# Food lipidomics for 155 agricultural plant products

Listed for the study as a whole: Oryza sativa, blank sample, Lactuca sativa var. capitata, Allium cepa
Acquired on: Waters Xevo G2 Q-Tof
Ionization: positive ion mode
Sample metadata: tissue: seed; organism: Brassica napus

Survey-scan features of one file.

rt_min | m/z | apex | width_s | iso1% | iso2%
6.72 | 190.9567 | 1.7e3 | 8 | - | -
6.72 | 960.8066 | 1.2e3 | 7 | 75 | -
6.72 | 764.6705 | 9.3e2 | 11 | 77 | -
6.72 | 1032.8786 | 5.6e2 | 10 | - | -
6.72 | 905.7560 | 4.0e2 | 4 | - | -
6.72 | 684.6226 | 1.5e3 | 11 | - | -
6.72 | 519.2961 | 9.4e2 | 6 | - | -
6.73 | 1006.8633 | 1.3e3 | 6 | 60 | -
6.73 | 917.6881 | 8.0e2 | 4 | - | -
6.73 | 117.0915 | 4.6e2 | 11 | - | -
6.73 | 775.6407 | 4.5e2 | 4 | - | -
6.73 | 904.7434 | 4.2e2 | 4 | - | -
6.73 | 125.9333 | 3.7e2 | 12 | - | -
6.73 | 741.5706 | 3.6e2 | 4 | - | -
6.73 | 156.1171 | 3.5e2 | 4 | - | -
6.74 | 914.7837 | 5.9e2 | 4 | 50 | -
6.74 | 930.7635 | 5.4e2 | 6 | - | -
6.74 | 644.5910 | 4.2e2 | 7 | - | -
6.74 | 416.3652 | 4.1e2 | 6 | - | -
6.74 | 1058.8854 | 3.8e2 | 10 | - | -
6.74 | 993.8226 | 3.8e2 | 4 | - | -
6.74 | 428.3723 | 3.4e2 | 2 | - | -
6.75 | 772.2626 | 1.1e3 | 4 | - | -
6.75 | 846.7190 | 8.3e2 | 7 | - | -
6.75 | 151.0990 | 7.8e2 | 7 | - | -
6.75 | 519.3060 | 6.9e2 | 6 | - | -
6.75 | 964.7884 | 3.8e2 | 4 | - | -
6.75 | 825.7304 | 3.7e2 | 7 | - | -
6.75 | 478.3750 | 3.7e2 | 3 | - | -
6.75 | 293.2012 | 3.5e2 | 4 | - | -
6.76 | 1004.8530 | 1.0e3 | 6 | - | -
6.76 | 886.7328 | 8.7e2 | 3 | - | -
6.77 | 960.8236 | 1.1e3 | 4 | - | -
6.77 | 734.6642 | 6.2e2 | 2 | - | -
6.77 | 948.7790 | 4.2e2 | 4 | - | -
6.77 | 986.8281 | 1.9e3 | 6 | 50 | -
6.77 | 774.2699 | 8.6e2 | 5 | 58 | -
6.77 | 444.3974 | 7.8e2 | 6 | - | -
6.77 | 1000.7956 | 6.2e2 | 2 | - | -
6.77 | 1033.8797 | 6.0e2 | 1 | - | -
